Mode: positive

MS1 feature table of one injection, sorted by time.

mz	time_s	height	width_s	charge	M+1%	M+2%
640.289	237	1.5e1	4	-	-	-
112.020	237	1.4e1	4	-	-	-
156.970	238	1.0e1	6	-	-	-
169.981	239	1.1e1	5	-	-	-
139.025	239	1.1e1	3	-	-	-
100.510	241	1.4e1	5	-	-	-
171.993	241	1.1e1	4	-	-	-
653.810	242	1.8e1	2	-	-	-
619.074	243	2.7e1	3	-	-	-
664.073	244	1.9e1	3	-	-	-
111.988	244	1.7e1	6	-	-	-
620.085	244	1.0e1	4	-	-	-
112.956	244	8.5e0	5	-	-	-
422.069	244	1.0e1	4	-	-	-
293.076	245	4.4e1	4	-	-	-
733.069	245	4.2e1	3	-	-	-
728.217	245	3.8e1	4	-	-	-
141.965	245	3.2e1	4	-	-	-
479.017	245	3.1e1	3	-	-	-
612.174	246	3.4e1	2	-	-	-
115.965	247	1.5e1	7	-	-	-
151.039	248	4.0e1	3	-	-	-
186.957	248	3.5e1	7	-	-	-
141.962	248	3.7e1	11	1	14	-
159.105	249	1.2e1	2	-	-	-
589.141	249	2.1e1	3	-	-	-
330.553	250	4.4e1	2	-	-	-
603.107	250	2.6e1	2	-	-	-
1130.320	250	2.5e1	3	-	-	-
610.272	250	1.6e1	3	-	-	-
716.056	250	8.1e0	4	-	-	-
331.059	251	1.1e1	5	-	-	-
112.956	252	9.8e0	7	-	-	-
171.993	253	1.4e1	6	-	-	-
169.981	253	1.3e1	7	-	-	-
177.059	253	1.2e1	3	-	-	-
110.018	253	1.2e1	6	-	-	-
114.968	254	1.2e1	6	-	-	-
145.930	254	1.2e1	9	-	-	-
186.961	254	4.3e1	24	-	-	-
611.155	254	2.8e1	5	-	-	-
610.272	254	1.6e1	3	-	-	-
168.065	255	1.5e1	3	-	-	-
112.964	255	1.2e1	7	-	-	-
115.968	256	1.1e1	6	-	-	-
1212.323	257	3.8e1	3	1	53	-
633.124	257	3.4e1	5	1	47	-
594.155	257	2.6e1	5	-	-	-
651.098	257	4.1e1	3	-	-	-
529.049	257	3.4e1	4	1	26	-
652.091	257	1.5e1	3	-	-	-
648.584	258	2.5e1	4	-	-	-
325.047	258	1.7e1	5	-	-	-
611.179	258	2.3e1	9	-	-	-
636.254	258	1.7e1	2	-	-	-
536.232	258	1.7e1	2	-	-	-
593.148	258	1.4e1	5	-	-	-
611.164	259	1.9e1	4	-	-	-
156.970	259	8.1e0	4	-	-	-
186.962	259	4.1e1	3	-	-	-
141.959	259	3.8e1	7	-	-	-
787.231	259	1.2e1	6	-	-	-
100.510	260	1.2e1	7	-	-	-
787.244	260	9.1e0	5	-	-	-
128.954	260	4.8e1	11	-	-	-
154.993	260	1.0e1	5	-	-	-
169.984	261	1.6e1	2	-	-	-
612.162	262	1.0e1	5	-	-	-
110.018	262	1.0e1	9	-	-	-
741.211	262	2.2e1	4	-	-	-
112.016	262	1.8e1	8	-	-	-
112.958	263	1.2e1	6	-	-	-
810.120	263	4.5e1	2	-	-	-
664.083	263	2.8e1	4	-	-	-
105.033	263	2.7e1	3	-	-	-
337.059	263	2.5e1	4	-	-	-
111.987	263	1.8e1	8	-	-	-
179.072	264	4.3e1	3	-	-	-
756.202	264	4.1e1	3	-	-	-
771.212	264	2.4e1	3	-	-	-
525.287	264	2.5e1	4	-	-	-
484.243	264	2.2e1	4	-	-	-
665.082	264	2.1e1	5	-	-	-
117.933	264	9.1e0	6	-	-	-
841.138	265	4.2e1	2	-	-	-
819.203	265	4.5e1	4	-	-	-
559.060	265	2.8e1	2	-	-	-
139.025	265	8.1e0	5	-	-	-
801.184	266	2.4e1	3	-	-	-
577.164	266	1.7e1	9	-	-	-
791.351	266	9.1e0	4	-	-	-
169.979	267	1.7e1	5	-	-	-
112.014	267	1.6e1	5	-	-	-
612.144	267	8.1e0	4	-	-	-
145.931	268	1.4e1	6	-	-	-
115.969	268	1.2e1	3	-	-	-
579.176	269	3.0e1	5	-	-	-
758.216	269	1.5e1	3	-	-	-
496.219	269	1.8e1	4	-	-	-
154.989	269	1.1e1	5	-	-	-
771.211	270	3.2e1	5	-	-	-
737.418	270	1.7e1	4	-	-	-
737.086	270	2.9e1	3	-	-	-
114.969	270	9.6e0	4	-	-	-
139.992	271	9.1e0	4	-	-	-
112.957	271	8.5e0	5	-	-	-
801.225	271	2.7e1	3	-	-	-
777.091	271	2.6e1	5	1	38	-
596.175	272	4.7e1	3	-	-	-
331.085	272	1.5e1	3	-	-	-
143.963	272	1.0e1	9	-	-	-
279.173	273	4.4e1	3	-	-	-
611.166	274	1.6e1	8	-	-	-
609.191	274	2.0e1	4	-	-	-
159.967	274	9.1e0	4	-	-	-
480.221	275	1.2e1	5	-	-	-
111.985	276	2.5e1	6	-	-	-
258.900	276	9.3e0	4	-	-	-
156.970	276	1.6e1	3	-	-	-
186.959	277	4.2e1	29	-	-	-
581.153	277	2.4e1	3	-	-	-
437.989	278	2.9e1	3	-	-	-
110.018	278	1.6e1	8	-	-	-
625.177	279	2.4e1	5	-	-	-
139.025	279	9.1e0	9	-	-	-
538.237	280	4.4e1	3	-	-	-
137.064	280	2.7e1	4	-	-	-
141.962	280	4.2e1	42	-	-	-
609.183	280	2.1e1	3	-	-	-
577.159	281	3.0e1	14	-	-	-
112.017	281	1.7e1	11	-	-	-
165.059	281	1.3e1	2	-	-	-
117.960	283	9.1e0	9	-	-	-
595.177	284	3.3e1	4	-	-	-
557.160	284	1.6e1	4	-	-	-
437.996	284	1.5e1	3	-	-	-
963.291	284	1.0e1	4	-	-	-
655.184	285	2.5e1	4	-	-	-
154.997	286	1.7e1	5	-	-	-
596.180	286	8.1e0	5	-	-	-
169.976	287	1.8e1	7	-	-	-
758.031	289	1.4e1	2	-	-	-
111.987	290	1.5e1	5	-	-	-
112.959	290	1.1e1	5	-	-	-
758.355	290	1.1e1	4	-	-	-
159.965	290	1.4e1	8	-	-	-
758.705	290	1.0e1	4	-	-	-
428.074	291	3.0e1	3	-	-	-
679.092	291	2.9e1	3	-	-	-
857.132	291	1.6e1	4	-	-	-
147.048	291	3.6e1	4	-	-	-
1624.373	291	3.1e1	4	-	-	-
429.080	291	2.1e1	4	-	-	-
828.170	291	2.0e1	3	-	-	-
812.669	292	2.7e1	3	-	-	-
815.206	292	2.3e1	4	-	-	-
1542.451	292	2.0e1	3	-	-	-
824.634	292	3.0e1	3	-	-	-
814.183	292	1.6e1	3	-	-	-
787.203	292	1.5e1	4	-	-	-
648.090	293	4.5e1	3	-	-	-
649.090	293	4.1e1	4	-	-	-
1595.348	293	3.9e1	3	-	-	-
413.065	293	3.8e1	3	-	-	-
1564.379	293	3.7e1	4	-	-	-
798.163	293	2.8e1	3	-	-	-
797.684	293	2.8e1	3	-	-	-
870.142	293	1.4e1	3	-	-	-
625.182	294	2.0e1	8	-	-	-
386.128	294	1.5e1	2	-	-	-
946.307	294	1.3e1	2	-	-	-
547.132	294	1.4e1	3	-	-	-
708.109	295	1.6e1	4	-	-	-
112.017	295	2.2e1	10	-	-	-
463.127	296	1.3e1	6	-	-	-
236.941	296	9.1e0	4	-	-	-
207.070	297	3.9e1	4	-	-	-
578.170	297	1.4e1	6	-	-	-
186.958	298	3.9e1	9	-	-	-
579.179	298	1.3e1	4	-	-	-
671.191	299	4.1e1	3	-	-	-
578.159	300	1.3e1	4	-	-	-
111.986	300	2.4e1	15	-	-	-
110.019	300	1.2e1	8	-	-	-
569.323	302	3.9e1	2	-	-	-
145.933	302	1.5e1	5	-	-	-
112.959	302	1.0e1	8	-	-	-
569.818	302	2.5e1	2	-	-	-
594.268	302	1.4e1	4	-	-	-
331.083	302	1.3e1	5	-	-	-
186.960	303	3.9e1	11	-	-	-
655.195	303	4.4e1	3	-	-	-
596.175	303	1.1e1	4	-	-	-
115.968	304	1.8e1	6	-	-	-
100.508	304	9.1e0	4	-	-	-
158.007	305	9.1e0	11	-	-	-
347.080	305	3.9e1	4	-	-	-
478.120	306	2.1e1	3	-	-	-
447.188	307	4.3e1	3	-	-	-
787.219	308	2.2e1	3	1	50	-
595.172	308	3.3e1	3	-	-	-
552.265	308	1.0e1	4	-	-	-
112.016	309	2.4e1	12	-	-	-
804.228	310	1.0e1	3	-	-	-
639.203	310	2.2e1	5	-	-	-
799.172	311	4.2e1	5	1	37	-
154.992	311	1.8e1	5	-	-	-
117.962	311	9.1e0	5	-	-	-
169.979	311	1.7e1	15	-	-	-
171.995	311	1.4e1	6	-	-	-
594.289	311	1.3e1	7	-	-	-
100.509	312	1.6e1	6	-	-	-
131.970	312	9.0e0	6	-	-	-
655.197	312	1.3e1	3	-	-	-
139.025	312	1.0e1	2	-	-	-
186.962	313	3.8e1	7	-	-	-
503.197	313	2.3e1	2	-	-	-
433.112	313	2.1e1	4	-	-	-
145.929	314	9.1e0	5	-	-	-
743.245	315	1.1e1	2	-	-	-
208.943	315	8.1e0	3	-	-	-
773.225	316	9.1e0	4	-	-	-
891.207	316	3.5e1	4	-	-	-
143.965	316	1.1e1	5	-	-	-
141.963	317	3.6e1	14	1	11	-
771.230	317	3.0e1	3	-	-	-
111.984	317	2.4e1	6	-	-	-
525.126	318	2.5e1	3	-	-	-
1499.367	318	1.0e1	3	-	-	-
757.205	319	2.4e1	4	-	-	-
522.252	319	2.3e1	3	-	-	-
546.051	319	1.9e1	2	-	-	-
515.131	319	2.2e1	4	-	-	-
799.186	320	2.4e1	5	-	-	-
112.960	320	1.4e1	3	-	-	-
186.959	320	4.3e1	10	-	-	-
158.008	320	9.1e0	5	-	-	-
241.886	320	8.1e0	4	-	-	-
845.217	321	4.3e1	4	-	-	-
156.971	321	1.5e1	6	-	-	-
171.996	321	1.3e1	7	-	-	-
191.143	322	2.0e1	5	-	-	-
133.102	322	1.4e1	4	-	-	-
159.963	322	1.5e1	4	-	-	-
159.967	323	1.1e1	8	-	-	-
169.985	326	1.7e1	6	-	-	-
184.981	326	1.2e1	4	-	-	-
236.937	326	1.3e1	8	-	-	-
154.994	327	1.3e1	6	-	-	-
156.969	327	1.2e1	7	-	-	-
169.981	327	1.2e1	5	-	-	-
111.989	328	2.3e1	3	-	-	-
241.890	328	1.1e1	6	-	-	-
208.944	328	9.1e0	5	-	-	-
145.929	328	1.0e1	5	-	-	-
115.969	329	1.6e1	14	-	-	-
112.018	329	2.1e1	15	-	-	-
744.216	330	3.1e1	3	-	-	-
833.255	330	3.2e1	4	-	-	-
830.212	330	1.2e1	4	-	-	-
771.224	331	1.7e1	4	-	-	-
177.057	332	1.3e1	3	-	-	-
110.022	332	1.3e1	6	-	-	-
169.978	333	1.9e1	4	-	-	-
100.511	333	1.3e1	5	-	-	-
761.225	333	1.3e1	4	-	-	-
141.964	333	4.2e1	4	-	-	-
801.228	333	3.9e1	4	-	-	-
112.960	333	1.2e1	5	-	-	-
835.268	334	2.5e1	3	-	-	-
159.962	335	1.1e1	3	-	-	-
143.957	335	1.1e1	5	-	-	-
139.994	336	1.3e1	10	-	-	-
112.020	336	2.1e1	4	-	-	-
184.995	336	9.6e0	5	-	-	-
741.234	337	8.4e0	4	-	-	-
493.147	337	1.9e1	6	-	-	-
115.966	337	1.8e1	9	-	-	-
169.978	337	1.7e1	5	-	-	-
720.233	338	2.8e1	3	-	-	-
468.236	338	1.6e1	3	-	-	-
258.895	339	1.3e1	5	-	-	-
112.961	339	1.2e1	4	-	-	-
599.311	339	3.2e1	4	-	-	-
169.984	339	1.7e1	3	-	-	-
117.965	340	8.7e0	7	-	-	-
171.992	341	1.7e1	11	-	-	-
567.176	341	4.2e1	4	-	-	-
117.937	341	1.0e1	3	-	-	-
156.971	341	1.0e1	7	-	-	-
405.110	342	1.0e1	4	-	-	-
100.507	342	1.0e1	16	-	-	-
711.200	343	2.5e1	4	-	-	-
111.983	343	2.2e1	5	-	-	-
143.964	343	8.4e0	3	-	-	-
117.941	343	1.1e1	4	-	-	-
145.930	345	1.3e1	4	-	-	-
114.968	345	1.2e1	5	-	-	-
771.213	345	3.9e1	5	-	-	-
112.017	345	2.5e1	11	-	-	-
111.989	345	2.1e1	4	-	-	-
412.052	347	3.4e1	3	-	-	-
112.956	347	1.1e1	5	-	-	-
186.959	347	4.4e1	8	-	-	-
331.075	349	1.2e1	4	-	-	-
169.980	350	1.9e1	4	-	-	-
156.972	350	1.3e1	4	-	-	-
759.219	351	1.6e1	5	-	-	-
139.994	351	1.1e1	10	-	-	-
154.995	352	1.5e1	9	-	-	-
112.960	353	2.0e1	3	-	-	-
233.985	354	1.8e1	3	-	-	-
250.996	354	1.5e1	4	-	-	-
121.031	354	1.4e1	3	-	-	-
1577.304	354	9.1e0	3	-	-	-
237.962	354	3.9e1	5	-	-	-
139.040	354	2.8e1	4	-	-	-
100.508	355	1.5e1	6	-	-	-
110.018	356	2.1e1	14	-	-	-
186.958	356	3.5e1	4	-	-	-
115.962	356	1.8e1	5	-	-	-
311.125	357	1.6e1	3	-	-	-
145.938	357	1.2e1	5	-	-	-
139.988	357	1.2e1	6	-	-	-
111.985	358	1.6e1	8	-	-	-
687.197	359	1.8e1	5	-	-	-
186.962	359	4.5e1	3	-	-	-
169.983	359	2.3e1	17	-	-	-
169.978	360	1.3e1	5	-	-	-
241.882	361	1.1e1	7	-	-	-
700.203	363	1.6e1	4	-	-	-
699.214	363	3.6e1	4	-	-	-
154.991	363	2.0e1	8	-	-	-
111.520	364	1.0e1	5	-	-	-
659.205	364	4.1e1	4	-	-	-
660.185	365	1.3e1	6	-	-	-
114.972	366	1.5e1	14	-	-	-
671.209	366	2.5e1	4	-	-	-
115.967	367	2.5e1	5	-	-	-
171.994	367	1.4e1	3	-	-	-
145.931	367	1.3e1	5	-	-	-
117.939	368	1.1e1	3	-	-	-
331.086	368	2.0e1	4	-	-	-
159.971	370	1.2e1	6	-	-	-
111.523	370	1.1e1	3	-	-	-
169.979	372	1.8e1	8	-	-	-
659.212	373	1.6e1	4	1	50	-
557.163	375	2.7e1	6	-	-	-
236.944	375	1.0e1	4	-	-	-
112.962	375	1.3e1	5	-	-	-
171.997	376	1.9e1	7	-	-	-
111.982	377	2.1e1	4	-	-	-
110.019	377	2.0e1	24	-	-	-
115.969	377	1.6e1	8	-	-	-
430.133	379	3.9e1	4	-	-	-
399.201	379	2.3e1	2	-	-	-
301.255	379	2.1e1	3	-	-	-
481.320	379	2.9e1	4	-	-	-
156.972	379	1.7e1	4	-	-	-
683.364	380	1.1e1	4	-	-	-
126.965	380	1.0e1	7	-	-	-
100.509	381	1.4e1	21	-	-	-
186.957	382	3.9e1	4	-	-	-
199.988	382	8.1e0	7	-	-	-
139.024	382	8.1e0	12	-	-	-
171.995	383	1.4e1	5	-	-	-
154.993	383	2.0e1	5	-	-	-
110.021	383	1.8e1	4	-	-	-
417.079	383	9.1e0	3	-	-	-
177.057	384	1.9e1	5	-	-	-
145.931	384	1.5e1	10	-	-	-
156.967	384	1.2e1	3	-	-	-
778.232	385	2.6e1	4	-	-	-
605.299	385	1.1e1	5	-	-	-
764.247	385	2.1e1	4	-	-	-
114.973	385	1.4e1	6	-	-	-
873.186	386	4.8e1	6	-	-	-
141.960	386	4.1e1	9	-	-	-
729.211	386	1.8e1	4	-	-	-
112.962	386	1.2e1	12	-	-	-
159.965	386	1.2e1	4	-	-	-
169.982	387	1.9e1	8	-	-	-
154.989	387	1.8e1	2	-	-	-
186.961	388	4.7e1	15	-	-	-
184.988	388	9.1e0	5	-	-	-
171.994	389	1.7e1	5	-	-	-
156.977	389	1.4e1	3	-	-	-
236.944	389	1.0e1	8	-	-	-
241.887	389	1.2e1	7	-	-	-
112.017	391	3.1e1	52	1	16	-
145.930	391	1.3e1	5	-	-	-
182.985	393	1.3e1	5	-	-	-
115.965	394	2.0e1	8	-	-	-
111.520	394	8.1e0	3	-	-	-
110.020	395	1.9e1	10	-	-	-
145.933	395	1.3e1	4	-	-	-
139.029	395	9.5e0	3	-	-	-
111.986	396	2.8e1	29	-	-	-
169.982	397	1.9e1	3	-	-	-
567.296	397	1.6e1	3	-	-	-
